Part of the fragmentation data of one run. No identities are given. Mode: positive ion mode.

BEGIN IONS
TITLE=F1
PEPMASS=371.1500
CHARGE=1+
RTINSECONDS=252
81.071 9
119.051 4
123.119 8
131.049 17
147.044 22
153.057 3
161.061 7
162.069 4
167.072 3
181.051 4
191.070 68
192.077 12
202.111 9
209.099 3
221.098 4
231.083 3
233.096 14
234.071 3
249.095 9
261.095 12
277.089 5
279.107 9
289.091 13
290.098 3
294.123 3
295.099 7
306.094 8
307.063 5
307.096 79
308.101 34
309.114 8
311.130 3
321.112 14
322.121 3
339.122 100
340.133 30
END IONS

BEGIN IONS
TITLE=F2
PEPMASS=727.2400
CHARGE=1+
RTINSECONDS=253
91.055 2
107.050 3
119.051 8
147.044 100
148.048 9
167.070 18
177.056 4
181.038 2
181.052 9
217.088 3
230.060 3
233.083 3
245.081 88
246.084 15
307.101 6
339.122 12
367.117 18
368.130 6
381.138 2
384.128 2
399.143 20
400.153 3
417.162 9
563.197 5
564.200 3
END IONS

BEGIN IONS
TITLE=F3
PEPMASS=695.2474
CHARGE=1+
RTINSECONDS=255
119.050 10
137.061 5
147.044 32
148.049 3
151.077 3
167.073 8
177.057 5
186.069 3
187.077 3
191.072 5
231.083 3
232.089 3
259.079 6
261.095 5
273.091 12
274.098 3
276.082 8
277.089 7
289.090 8
290.093 14
291.100 19
292.111 6
301.085 15
304.079 9
305.085 6
309.118 12
319.062 4
319.096 100
320.102 38
321.111 32
322.123 8
337.112 6
340.136 8
351.123 44
352.128 24
353.140 5
END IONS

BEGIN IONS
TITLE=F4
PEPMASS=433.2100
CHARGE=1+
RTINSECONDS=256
81.071 2
83.050 5
83.087 2
101.061 3
111.046 15
123.118 3
125.098 3
126.054 5
127.076 2
129.056 3
155.070 100
156.074 11
173.081 21
174.086 2
202.110 2
217.107 14
227.130 3
245.142 7
261.136 2
363.122 9
364.125 5
365.116 2
365.278 17
366.287 2
389.188 8
399.245 6
433.208 29
END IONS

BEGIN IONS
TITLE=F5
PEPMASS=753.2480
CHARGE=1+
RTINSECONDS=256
147.046 16
161.062 3
167.072 4
184.075 3
191.072 3
240.235 5
346.660 3
361.108 4
362.115 9
363.124 6
392.131 14
393.134 11
556.178 9
589.210 4
694.670 3
753.251 100
END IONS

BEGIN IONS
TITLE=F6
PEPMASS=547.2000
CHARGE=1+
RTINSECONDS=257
91.056 4
119.049 13
147.044 100
148.050 12
161.062 4
167.073 6
229.088 2
291.106 4
323.133 2
351.122 9
368.131 4
383.149 20
384.153 6
END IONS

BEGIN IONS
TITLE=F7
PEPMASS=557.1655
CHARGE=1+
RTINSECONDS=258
109.030 3
117.035 3
145.030 23
146.034 3
147.046 2
169.050 13
177.033 4
177.055 100
178.061 12
285.080 2
303.092 3
END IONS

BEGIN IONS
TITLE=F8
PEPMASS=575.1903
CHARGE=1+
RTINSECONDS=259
81.071 5
95.087 2
105.071 14
133.065 33
134.070 3
147.044 8
161.060 100
162.063 13
177.056 2
179.071 2
184.050 11
185.060 5
191.070 17
193.086 40
194.092 4
205.047 9
215.068 24
216.073 3
219.066 4
230.059 6
393.101 2
411.141 17
412.151 2
END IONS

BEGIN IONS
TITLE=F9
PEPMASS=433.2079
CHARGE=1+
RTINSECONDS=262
83.050 6
83.087 3
87.045 2
97.102 2
101.061 3
109.103 2
111.044 14
123.118 3
127.077 6
129.056 6
147.046 3
155.070 100
156.074 11
173.083 24
217.107 14
218.113 2
227.130 5
363.119 3
364.122 4
389.188 8
399.245 6
433.207 35
END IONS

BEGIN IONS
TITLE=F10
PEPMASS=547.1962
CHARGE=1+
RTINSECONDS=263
91.056 4
107.051 5
119.051 12
147.044 100
148.047 11
167.073 7
229.089 5
231.105 6
263.108 3
291.106 4
323.134 3
336.102 2
351.128 6
353.106 3
368.132 5
383.149 33
384.159 8
END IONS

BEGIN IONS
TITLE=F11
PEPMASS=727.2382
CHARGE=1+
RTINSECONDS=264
91.056 2
107.051 4
119.051 8
147.046 100
148.050 11
167.073 17
181.050 10
217.090 4
233.085 4
245.057 6
245.085 92
246.085 18
279.106 4
307.103 6
335.096 3
339.124 8
367.117 16
368.130 5
384.130 5
399.144 22
400.155 7
417.154 8
418.167 2
563.194 7
END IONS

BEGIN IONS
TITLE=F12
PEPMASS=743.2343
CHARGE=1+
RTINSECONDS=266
91.055 5
107.049 9
119.049 11
147.044 100
148.047 9
167.070 40
168.076 3
181.049 28
201.054 10
205.089 4
229.053 2
233.080 16
261.075 10
387.143 25
388.153 4
415.139 25
416.142 7
END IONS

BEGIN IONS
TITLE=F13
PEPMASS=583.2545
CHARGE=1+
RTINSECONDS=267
147.046 9
148.049 3
176.823 2
177.056 3
185.938 2
193.069 2
220.025 2
251.121 4
280.146 14
297.125 3
304.119 17
305.126 2
319.134 5
343.133 4
344.139 3
374.154 3
402.181 15
403.191 4
447.355 2
478.196 2
481.234 2
482.236 2
490.046 2
510.227 3
554.557 3
568.238 5
583.252 100
END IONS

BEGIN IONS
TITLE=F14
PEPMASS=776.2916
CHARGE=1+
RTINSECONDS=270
119.051 4
145.028 24
147.044 100
148.049 14
167.072 10
177.054 87
178.060 13
181.053 3
231.105 5
234.818 3
256.282 4
313.108 4
319.101 4
337.109 4
351.128 7
355.983 4
369.134 5
371.116 6
383.149 91
384.153 23
413.124 3
END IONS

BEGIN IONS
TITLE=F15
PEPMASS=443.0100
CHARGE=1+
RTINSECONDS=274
80.980 1
81.071 2
121.866 1
123.118 2
133.066 8
146.907 1
177.056 2
200.239 2
202.109 2
215.963 1
257.125 1
347.924 1
381.130 2
396.406 1
434.882 1
443.007 100
END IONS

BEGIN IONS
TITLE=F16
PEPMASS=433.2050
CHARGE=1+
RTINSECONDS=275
83.051 7
101.061 2
111.046 14
123.119 2
127.077 3
129.057 3
133.066 7
147.046 3
155.070 100
156.074 12
173.081 22
202.110 3
217.110 17
389.187 6
403.102 9
END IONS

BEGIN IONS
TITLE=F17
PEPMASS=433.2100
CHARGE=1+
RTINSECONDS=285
81.071 5
83.051 7
101.061 2
111.046 12
113.061 2
119.087 3
127.076 4
129.056 3
133.066 2
155.070 100
156.076 12
173.081 19
217.107 14
255.254 2
389.187 8
390.189 2
412.132 6
433.207 33
END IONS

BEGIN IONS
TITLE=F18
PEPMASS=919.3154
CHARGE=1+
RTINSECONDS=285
91.055 2
119.049 14
147.044 100
148.050 10
161.061 3
167.073 9
179.073 3
181.051 3
191.072 3
207.068 8
217.088 2
245.084 7
307.102 3
321.114 2
349.112 7
351.127 6
367.120 5
369.139 3
381.141 8
558.198 3
573.215 17
574.227 8
END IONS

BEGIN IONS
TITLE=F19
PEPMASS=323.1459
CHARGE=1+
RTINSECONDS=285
81.071 10
83.087 4
91.056 6
95.087 6
107.050 20
109.102 8
119.051 9
123.118 6
131.051 21
133.066 5
147.044 100
149.061 6
161.062 6
191.090 4
217.109 6
219.082 11
235.078 10
247.078 11
251.130 41
262.066 5
263.112 6
265.089 6
277.091 30
278.090 7
287.204 9
291.106 18
END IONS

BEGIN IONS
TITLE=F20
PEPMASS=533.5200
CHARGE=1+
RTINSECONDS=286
131.049 12
147.044 12
230.226 6
230.248 100
231.255 16
256.268 5
304.284 51
305.287 10
END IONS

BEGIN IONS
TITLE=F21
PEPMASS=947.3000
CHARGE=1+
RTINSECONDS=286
91.055 3
103.056 3
105.070 26
119.050 4
131.050 3
133.065 40
147.044 48
161.060 100
162.065 15
175.039 8
177.057 11
179.072 3
189.055 10
191.073 11
193.089 21
205.047 17
207.065 33
208.070 3
232.072 3
305.084 3
313.213 2
328.196 3
365.104 3
380.129 4
395.112 3
427.149 3
429.155 4
564.610 3
591.195 9
606.282 3
783.263 47
784.265 25
903.339 5
END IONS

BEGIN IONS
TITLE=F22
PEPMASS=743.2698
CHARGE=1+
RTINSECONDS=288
79.055 2
81.071 4
86.097 2
95.086 2
103.056 3
105.071 5
119.051 9
131.051 13
133.066 10
137.062 15
147.044 100
148.050 9
157.066 3
161.060 27
162.065 3
163.075 18
167.070 18
177.057 5
181.052 2
184.076 15
189.093 3
191.070 26
192.076 2
193.089 12
205.088 2
207.068 10
217.088 4
228.147 2
300.106 2
307.100 2
310.781 2
363.384 3
367.126 3
440.816 2
601.527 4
602.534 4
END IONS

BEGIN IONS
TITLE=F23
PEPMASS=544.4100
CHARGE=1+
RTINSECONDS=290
82.937 3
83.076 2
84.063 3
87.045 4
89.060 100
117.092 5
119.050 6
121.864 3
124.914 3
133.086 51
147.044 95
148.049 3
157.160 5
177.115 17
201.187 6
245.212 5
285.277 3
351.129 4
527.389 5
END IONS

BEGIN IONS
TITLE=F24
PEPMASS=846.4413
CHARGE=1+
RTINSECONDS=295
107.087 5
119.086 100
120.089 10
129.055 3
135.081 27
136.086 3
147.046 3
147.065 4
281.138 7
415.211 19
416.214 5
END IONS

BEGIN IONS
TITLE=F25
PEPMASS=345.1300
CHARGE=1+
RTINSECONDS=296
91.055 8
95.087 3
107.050 2
131.049 15
159.046 2
191.070 16
207.084 2
210.071 3
221.062 3
224.084 2
225.091 5
253.086 9
254.096 4
254.252 4
267.102 6
270.093 4
281.086 4
284.108 4
285.112 11
295.096 15
296.105 3
298.087 2
299.096 3
313.055 3
313.107 100
314.111 31
315.120 4
END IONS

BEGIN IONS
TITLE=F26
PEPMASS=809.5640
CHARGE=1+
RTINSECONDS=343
81.070 1
86.097 12
89.060 1
95.086 1
125.000 4
146.982 11
184.073 49
185.077 4
502.329 3
625.512 3
626.517 3
749.506 2
750.513 2
809.559 100
END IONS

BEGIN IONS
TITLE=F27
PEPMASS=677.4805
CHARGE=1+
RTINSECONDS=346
81.071 1
86.098 1
89.060 1
95.087 1
97.102 1
103.041 1
109.103 1
125.001 1
133.088 1
184.073 14
523.475 1
535.474 2
536.488 1
537.496 1
677.481 100
END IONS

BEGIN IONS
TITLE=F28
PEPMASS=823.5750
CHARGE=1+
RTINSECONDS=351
86.097 2
89.061 1
133.087 1
162.958 1
184.073 8
255.233 1
269.251 1
283.268 1
291.199 1
703.509 1
736.624 1
737.626 1
823.575 100
END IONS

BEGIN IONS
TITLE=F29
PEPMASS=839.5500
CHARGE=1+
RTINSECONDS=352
81.071 5
85.077 5
85.102 4
86.097 9
87.045 14
89.060 36
91.055 4
93.071 4
95.087 11
99.082 4
104.108 4
105.071 3
107.087 5
109.102 4
117.092 10
119.087 4
128.120 4
133.086 27
147.118 3
172.099 4
175.135 3
177.115 17
184.073 100
255.234 4
264.912 3
282.263 3
293.214 5
335.228 3
335.265 15
336.265 4
389.418 3
424.081 3
478.460 3
737.625 3
744.586 6
760.590 3
END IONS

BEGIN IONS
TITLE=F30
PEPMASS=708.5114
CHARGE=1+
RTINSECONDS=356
89.060 5
134.982 5
327.078 12
328.081 3
383.140 30
384.144 9
439.203 55
440.206 19
441.210 2
495.266 100
496.269 42
497.272 6
551.328 48
552.331 24
553.334 4
597.485 3
607.391 49
608.394 26
609.396 5
663.453 38
664.456 24
665.459 5
END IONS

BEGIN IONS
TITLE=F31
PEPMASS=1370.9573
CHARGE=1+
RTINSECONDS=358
327.077 5
383.141 19
384.145 3
439.203 50
440.206 13
495.266 100
496.269 30
497.271 3
551.328 45
552.331 16
607.391 42
608.395 17
663.453 63
664.457 29
665.460 3
708.511 6
709.515 3
END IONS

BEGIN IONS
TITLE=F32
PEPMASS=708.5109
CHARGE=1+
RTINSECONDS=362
134.982 3
327.078 10
328.080 2
383.140 24
384.144 7
439.203 51
440.206 17
441.208 2
495.266 100
496.269 42
497.272 6
551.328 48
552.332 24
553.333 4
597.484 3
607.391 49
608.394 25
609.398 5
663.453 37
664.457 22
665.460 5
END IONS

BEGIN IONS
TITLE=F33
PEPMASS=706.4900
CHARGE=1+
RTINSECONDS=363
95.086 2
327.077 9
383.140 25
384.144 3
439.203 51
440.206 6
495.266 100
496.269 11
551.328 56
552.331 6
576.506 5
577.513 5
607.391 66
608.394 8
663.453 52
664.456 7
END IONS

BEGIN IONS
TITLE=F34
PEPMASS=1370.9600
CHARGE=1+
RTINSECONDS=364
117.093 5
184.074 7
327.083 5
383.141 17
384.151 3
439.203 45
440.206 13
495.266 100
496.270 29
497.281 3
551.328 55
552.333 18
607.391 58
608.394 23
663.349 3
663.453 97
664.457 42
665.470 4
708.505 9
709.517 6
END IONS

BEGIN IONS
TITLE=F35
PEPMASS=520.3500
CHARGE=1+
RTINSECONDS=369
87.045 13
89.061 15
97.102 4
104.108 3
115.114 4
117.093 10
121.103 3
133.087 7
144.078 3
173.156 11
177.057 3
184.073 29
185.119 4
186.122 4
251.046 27
252.052 3
307.109 37
308.118 6
311.299 5
312.058 3
363.172 60
364.175 19
364.674 3
397.336 15
419.235 33
420.247 11
441.355 100
442.367 17
475.307 11
476.303 4
END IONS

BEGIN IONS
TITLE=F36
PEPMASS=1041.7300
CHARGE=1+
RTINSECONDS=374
91.928 2
346.231 2
652.559 2
1041.728 100
END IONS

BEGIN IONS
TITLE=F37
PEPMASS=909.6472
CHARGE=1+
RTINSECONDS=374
89.061 1
117.092 1
184.076 2
239.927 1
298.950 1
349.904 1
404.702 1
482.808 1
508.168 1
551.137 1
552.328 1
723.569 1
907.315 1
909.647 100
END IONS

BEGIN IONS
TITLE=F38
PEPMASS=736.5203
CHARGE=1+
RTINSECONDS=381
81.071 1
95.086 1
144.102 5
162.112 1
185.042 1
236.149 29
237.153 3
320.256 2
456.368 6
457.371 1
474.379 12
475.382 3
480.369 2
481.374 1
482.309 3
483.312 1
498.379 3
499.382 1
500.396 1
556.470 1
574.479 1
736.526 100
END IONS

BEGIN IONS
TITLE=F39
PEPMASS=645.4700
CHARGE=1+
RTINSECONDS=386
81.071 2
85.102 1
87.046 1
89.061 2
95.087 1
99.081 1
102.069 1
117.092 2
145.028 9
168.107 1
177.055 45
178.061 4
184.076 1
313.278 4
314.281 1
333.203 20
334.213 4
335.219 10
367.112 2
389.229 12
390.236 2
391.245 9
423.172 5
479.234 9
492.374 1
504.317 1
507.367 1
535.297 15
563.390 1
591.360 10
645.470 100
END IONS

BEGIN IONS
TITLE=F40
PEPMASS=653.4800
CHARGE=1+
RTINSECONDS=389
79.055 1
81.071 4
83.087 1
89.061 1
95.087 4
107.087 1
109.103 1
117.092 2
133.087 1
273.993 1
297.283 1
317.174 3
317.208 44
318.212 10
337.280 4
356.285 1
373.234 14
374.246 4
653.473 100
END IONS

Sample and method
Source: Zea mays
Instrument: Q-Exactive
Sample: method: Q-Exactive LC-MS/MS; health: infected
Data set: 3D-Maize I
